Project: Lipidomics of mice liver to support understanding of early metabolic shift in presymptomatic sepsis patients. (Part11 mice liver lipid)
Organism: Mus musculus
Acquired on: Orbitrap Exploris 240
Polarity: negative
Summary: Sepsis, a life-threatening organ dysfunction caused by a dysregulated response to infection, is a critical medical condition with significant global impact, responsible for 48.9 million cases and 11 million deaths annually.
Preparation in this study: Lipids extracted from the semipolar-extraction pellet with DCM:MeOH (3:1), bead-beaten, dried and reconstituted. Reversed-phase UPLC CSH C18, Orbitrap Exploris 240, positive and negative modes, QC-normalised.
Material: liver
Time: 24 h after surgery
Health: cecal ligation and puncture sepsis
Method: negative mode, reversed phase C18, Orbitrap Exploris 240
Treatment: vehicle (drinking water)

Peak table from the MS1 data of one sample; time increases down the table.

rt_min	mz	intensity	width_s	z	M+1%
13.81	778.567	2.7e5	3	1	51
13.81	752.549	1.7e5	4	1	57
13.81	717.431	1.0e5	3	-	-
13.81	912.670	7.7e4	6	-	-
13.82	871.661	2.0e5	3	1	45
13.83	922.659	4.4e5	4	1	52
13.83	927.677	2.8e5	5	1	46
13.83	1057.243	2.8e5	4	-	-
13.83	1235.144	2.6e5	5	1	119
13.83	1093.221	2.5e5	4	-	-
13.83	875.145	2.0e5	4	-	-
13.83	1091.221	2.0e5	4	1	105
13.83	709.540	1.7e5	7	1	43
13.83	877.144	1.6e5	3	1	61
13.83	1379.110	1.2e5	5	1	117
13.83	886.657	1.2e5	5	1	41
13.83	990.647	1.1e5	4	1	63
13.83	1145.095	1.0e5	5	1	104
13.83	502.137	8.0e4	14	-	-
13.83	867.649	7.4e4	3	1	65
13.85	527.447	3.6e5	4	1	46
13.85	777.531	1.3e5	3	-	-
13.85	781.502	1.1e5	7	1	39
13.85	995.664	1.1e5	5	1	75
13.85	901.662	8.8e4	5	-	-
13.86	818.628	4.4e5	4	1	51
13.86	833.674	3.6e5	5	1	55
13.86	896.644	2.9e5	4	1	63
13.86	964.630	9.2e4	3	-	-
13.88	804.581	4.7e5	3	1	64
13.88	760.562	2.6e5	3	1	42
13.88	769.464	1.9e5	3	1	47
13.88	716.600	1.1e5	3	-	-
13.89	779.493	1.7e5	3	-	-
13.89	778.566	1.5e5	3	-	-
13.89	789.522	1.1e5	3	-	-
13.89	822.601	7.8e4	3	-	-
13.89	644.599	7.4e4	3	-	-
13.91	871.690	1.6e5	5	-	-
13.91	424.911	1.2e5	11	-	-
13.91	566.835	1.0e5	23	-	-
13.91	638.834	8.9e4	5	-	-
13.91	1371.173	7.9e4	8	-	-
13.91	1265.141	7.6e4	11	-	-
13.91	316.887	7.5e4	6	-	-
13.92	224.027	4.3e5	3	-	-
13.92	240.059	4.2e5	3	-	-
13.92	1091.222	4.0e5	4	1	78
13.92	203.087	3.9e5	4	-	-
13.92	1273.306	3.7e5	3	1	85
13.92	1326.169	3.6e5	5	-	-
13.92	1169.237	3.6e5	4	1	91
13.92	225.025	3.4e5	4	-	-
13.92	1094.221	3.0e5	5	-	-
13.92	1260.286	3.0e5	4	1	118
13.92	1348.222	2.8e5	3	-	-
13.92	875.146	2.3e5	3	1	81
13.92	1346.223	2.3e5	4	1	87
13.92	241.057	2.2e5	4	-	-
13.92	1368.258	2.2e5	4	1	90
13.92	981.650	2.1e5	5	1	50
13.92	201.071	2.0e5	3	-	-
13.92	1375.184	2.0e5	3	1	83
13.92	372.901	1.7e5	34	-	-
13.92	951.233	1.6e5	3	-	-
13.92	1360.297	1.3e5	4	-	-
13.92	1277.100	1.3e5	11	-	-
13.92	1096.219	1.2e5	5	-	-
13.92	1038.233	1.2e5	3	-	-
13.92	388.097	1.1e5	3	-	-
13.92	789.144	1.1e5	4	1	51
13.92	1386.171	1.1e5	4	-	-
13.92	1114.228	1.0e5	4	-	-
13.92	294.885	8.8e4	28	-	-
13.92	1331.250	8.7e4	3	1	96
13.92	1362.192	8.7e4	4	1	82
13.92	227.494	8.1e4	5	-	-
13.92	640.839	7.8e4	32	-	-
13.93	1336.196	4.4e5	5	1	111
13.93	310.931	4.3e5	95	-	-
13.93	567.088	3.7e5	3	1	41
13.93	387.097	2.7e5	3	-	-
13.93	1361.290	2.4e5	4	1	76
13.93	1153.187	2.3e5	5	-	-
13.93	1098.204	2.1e5	3	1	57
13.93	1097.207	1.8e5	4	-	-
13.93	835.646	1.6e5	5	1	38
13.93	203.074	1.5e5	3	-	-
13.93	1151.189	1.5e5	5	1	114
13.93	1367.257	1.3e5	4	-	-
13.93	1345.192	1.2e5	3	-	-
13.93	1156.184	1.1e5	5	-	-
13.93	1291.279	1.1e5	4	-	-
13.93	462.879	9.5e4	5	-	-
13.93	468.896	9.2e4	6	-	-
13.93	953.233	8.8e4	3	-	-
13.93	498.847	8.4e4	17	-	-
13.93	791.580	8.1e4	3	-	-
13.93	1049.638	7.7e4	5	-	-
13.93	903.633	7.7e4	5	-	-
13.93	634.822	7.4e4	14	-	-
13.94	723.593	2.9e5	4	1	49
13.94	1351.172	2.2e5	5	1	64
13.94	288.936	1.7e5	93	-	-
13.94	1232.204	1.6e5	6	-	-
13.94	521.083	1.2e5	3	-	-
13.94	1350.183	1.1e5	5	-	-
13.94	1388.170	1.1e5	4	1	113
13.94	1179.183	1.0e5	9	1	94
13.94	430.860	9.7e4	8	-	-
13.94	1368.153	8.8e4	7	-	-
13.94	975.631	8.3e4	5	-	-
13.95	1204.177	1.9e5	5	1	85
13.95	1372.177	9.5e4	5	1	113
13.96	1203.177	1.3e5	6	-	-
13.96	232.915	1.2e5	198	-	-
13.98	1194.161	1.7e5	3	1	87
13.98	1192.164	1.1e5	3	1	111
14.01	221.842	7.7e4	14	-	-
14.02	1085.129	3.9e5	4	1	101
14.02	1169.238	3.8e5	5	1	98
14.02	1157.168	2.8e5	8	1	101
14.02	656.576	2.7e5	3	1	61
14.02	461.116	2.5e5	3	1	48
14.02	683.595	1.8e5	3	1	38
14.02	734.591	1.5e5	3	1	41
14.02	507.121	1.4e5	5	1	43
14.02	1119.236	1.3e5	3	1	98
14.02	630.560	1.0e5	4	-	-
14.02	261.892	9.1e4	13	-	-
14.02	1321.147	8.8e4	4	1	64
14.02	847.664	7.5e4	4	-	-
14.02	1319.145	7.5e4	5	1	88
14.03	1093.220	3.5e5	5	-	-
14.03	1091.221	2.4e5	5	-	-
14.03	969.193	1.9e5	4	-	-
14.03	1095.219	1.7e5	6	-	-
14.03	640.588	1.6e5	4	1	48
14.03	679.581	1.3e5	3	-	-
14.03	1125.207	1.3e5	4	1	93
14.03	1114.228	1.0e5	5	-	-
14.04	637.589	1.3e5	5	-	-
14.05	744.139	4.3e5	5	-	-
14.05	789.144	9.7e4	5	1	65
14.05	1207.259	8.5e4	4	-	-
14.08	720.371	1.4e5	4	1	33
14.08	700.602	1.1e5	5	1	63
14.09	710.630	1.8e5	5	1	51
14.09	756.591	1.5e5	5	1	60
14.09	793.584	8.8e4	4	-	-
14.10	691.581	3.8e5	4	1	47
14.10	746.591	3.4e5	4	1	52
14.10	692.620	3.0e5	5	1	59
14.10	682.591	1.7e5	5	-	-
14.10	792.581	1.0e5	4	-	-
14.10	705.599	8.7e4	5	1	44
14.10	760.607	8.1e4	5	1	58
14.11	1118.211	3.3e5	5	1	64
14.11	665.566	1.5e5	4	1	36
14.11	1152.193	1.2e5	5	-	-
14.11	709.610	1.2e5	5	-	-
14.11	1099.199	8.3e4	11	1	68
14.12	642.560	3.6e5	4	1	40
14.12	1153.188	1.8e5	5	1	70
14.12	1139.241	1.5e5	4	1	108
14.12	1231.204	1.4e5	5	1	58
14.12	720.576	1.3e5	4	1	54
14.12	1229.206	1.2e5	5	-	-
14.12	1151.193	9.7e4	5	-	-
14.13	842.672	1.9e5	4	1	40
14.14	1243.240	8.7e4	7	1	77
14.15	1086.129	2.9e5	5	1	99
14.15	1205.261	2.0e5	10	1	113
14.17	758.607	1.5e5	5	1	46
14.19	1425.181	1.7e5	5	1	73
14.20	1335.305	3.3e5	4	1	104
14.20	1400.184	3.2e5	5	1	128
14.20	240.059	2.3e5	4	-	-
14.20	1420.241	2.1e5	4	1	112
14.20	203.087	2.0e5	5	-	-
14.20	241.056	1.6e5	4	-	-
14.20	745.138	1.1e5	7	-	-
14.20	1191.231	9.6e4	4	-	-
14.20	944.665	9.3e4	4	-	-
14.20	1365.297	8.3e4	4	1	99
14.20	1460.197	7.6e4	9	1	103
14.20	1436.208	7.5e4	6	-	-
14.21	1410.215	4.4e5	4	1	105
14.21	297.047	4.2e5	4	1	30
14.21	1422.250	3.4e5	3	-	-
14.21	224.027	3.2e5	4	-	-
14.21	225.025	2.9e5	4	-	-
14.21	1334.305	2.3e5	4	-	-
14.21	849.661	2.2e5	5	1	61
14.21	387.097	2.1e5	4	-	-
14.21	1347.324	2.1e5	4	1	116
14.21	917.649	1.8e5	5	1	48
14.21	1435.313	1.8e5	4	1	90
14.21	1441.281	1.5e5	4	1	117
14.21	1025.250	1.4e5	3	1	62
